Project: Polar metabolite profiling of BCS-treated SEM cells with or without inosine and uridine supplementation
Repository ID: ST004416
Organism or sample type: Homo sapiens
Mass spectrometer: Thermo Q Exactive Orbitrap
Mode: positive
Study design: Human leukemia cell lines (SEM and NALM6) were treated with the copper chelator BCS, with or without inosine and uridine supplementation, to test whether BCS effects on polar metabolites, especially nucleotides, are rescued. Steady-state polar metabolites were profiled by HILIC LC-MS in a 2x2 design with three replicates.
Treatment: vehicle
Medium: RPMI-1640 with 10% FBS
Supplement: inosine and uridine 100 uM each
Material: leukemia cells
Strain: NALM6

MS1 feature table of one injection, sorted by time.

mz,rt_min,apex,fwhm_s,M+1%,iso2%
71.072,7.56,4.0e5,21,-,-
443.130,7.56,3.5e5,17,-,-
261.605,7.56,2.9e5,14,-,-
259.225,7.56,2.6e5,9,-,-
361.086,7.58,9.2e5,25,-,-
430.127,7.58,5.8e5,22,-,-
143.034,7.58,4.6e5,16,-,-
375.091,7.58,4.6e5,18,-,-
262.092,7.58,3.2e5,16,-,-
72.055,7.60,7.0e5,18,-,-
247.092,7.60,4.4e5,22,-,-
240.099,7.60,4.3e5,8,-,-
173.201,7.60,3.6e5,37,-,-
337.089,7.60,3.4e5,26,-,-
309.227,7.60,3.2e5,43,-,-
456.134,7.60,3.2e5,10,-,-
194.085,7.60,3.1e5,31,-,-
172.152,7.60,2.9e5,93,-,-
405.208,7.60,2.7e5,11,-,-
231.048,7.60,2.5e5,18,-,-
287.043,7.62,7.3e5,14,-,-
495.062,7.62,7.2e5,13,-,-
458.122,7.62,7.2e5,17,-,-
441.131,7.62,6.0e5,21,-,-
166.062,7.62,6.0e5,19,-,-
236.076,7.62,5.0e5,11,-,-
394.134,7.62,3.6e5,15,-,-
79.229,7.62,3.6e5,14,-,-
79.006,7.62,3.5e5,8,-,-
312.092,7.62,3.4e5,13,-,-
218.066,7.62,2.9e5,16,-,-
124.072,7.62,2.7e5,21,-,-
603.064,7.62,2.1e5,10,-,-
355.067,7.64,9.7e5,22,-,-
721.053,7.64,8.3e5,13,-,-
658.065,7.64,5.7e5,13,-,-
660.062,7.64,5.6e5,10,-,-
142.050,7.64,5.5e5,14,-,-
276.195,7.64,5.3e5,100,-,-
270.148,7.64,5.0e5,25,-,-
136.112,7.64,5.0e5,13,-,-
181.037,7.64,4.4e5,11,-,-
718.572,7.64,3.9e5,13,-,-
664.459,7.64,3.2e5,29,-,-
79.450,7.64,2.8e5,11,-,-
208.082,7.64,2.6e5,14,-,-
238.092,7.64,2.2e5,14,-,-
283.049,7.66,8.3e5,13,-,-
431.146,7.66,7.4e5,8,-,-
256.104,7.66,6.3e5,13,-,-
721.505,7.66,4.7e5,18,-,-
505.047,7.66,4.3e5,9,-,-
415.028,7.66,4.0e5,13,-,-
656.067,7.66,3.5e5,10,-,-
129.068,7.66,3.1e5,14,-,-
747.608,7.66,2.4e5,21,-,-
79.228,7.66,1.7e5,13,-,-
225.048,7.68,8.6e5,11,-,-
78.067,7.68,8.3e5,13,-,-
208.045,7.68,8.1e5,13,-,-
450.047,7.68,7.6e5,13,-,-
347.058,7.68,7.1e5,15,-,-
395.046,7.68,6.9e5,11,-,-
214.032,7.68,6.6e5,22,-,-
215.066,7.68,6.3e5,14,-,-
268.102,7.68,5.9e5,20,-,-
605.061,7.68,5.5e5,11,-,-
389.056,7.68,5.3e5,15,-,-
344.040,7.68,4.7e5,8,-,-
214.071,7.68,4.5e5,21,-,-
275.075,7.68,4.1e5,13,-,-
129.018,7.68,4.1e5,8,-,-
115.039,7.68,4.1e5,17,-,-
368.118,7.68,3.9e5,9,-,-
289.041,7.68,3.7e5,13,-,-
149.044,7.68,3.5e5,7,-,-
144.029,7.68,3.3e5,10,-,-
444.133,7.68,3.2e5,8,-,-
202.071,7.68,3.2e5,9,-,-
79.007,7.68,3.2e5,7,-,-
196.064,7.68,3.1e5,9,-,-
115.050,7.68,3.0e5,11,-,-
90.032,7.68,2.9e5,15,-,-
343.164,7.68,2.7e5,9,-,-
382.134,7.68,2.0e5,9,-,-
89.034,7.68,1.7e5,9,-,-
393.102,7.70,9.6e5,13,-,-
414.123,7.70,9.1e5,14,-,-
314.107,7.70,8.7e5,13,-,-
156.029,7.70,7.9e5,15,-,-
146.045,7.70,7.8e5,11,-,-
280.101,7.70,7.7e5,21,-,-
167.045,7.70,7.3e5,11,-,-
177.039,7.70,6.7e5,9,-,-
554.056,7.70,5.4e5,7,-,-
132.093,7.70,5.1e5,7,-,-
309.129,7.70,4.8e5,13,-,-
607.060,7.70,4.6e5,14,-,-
164.092,7.70,4.5e5,9,-,-
202.034,7.70,4.3e5,13,-,-
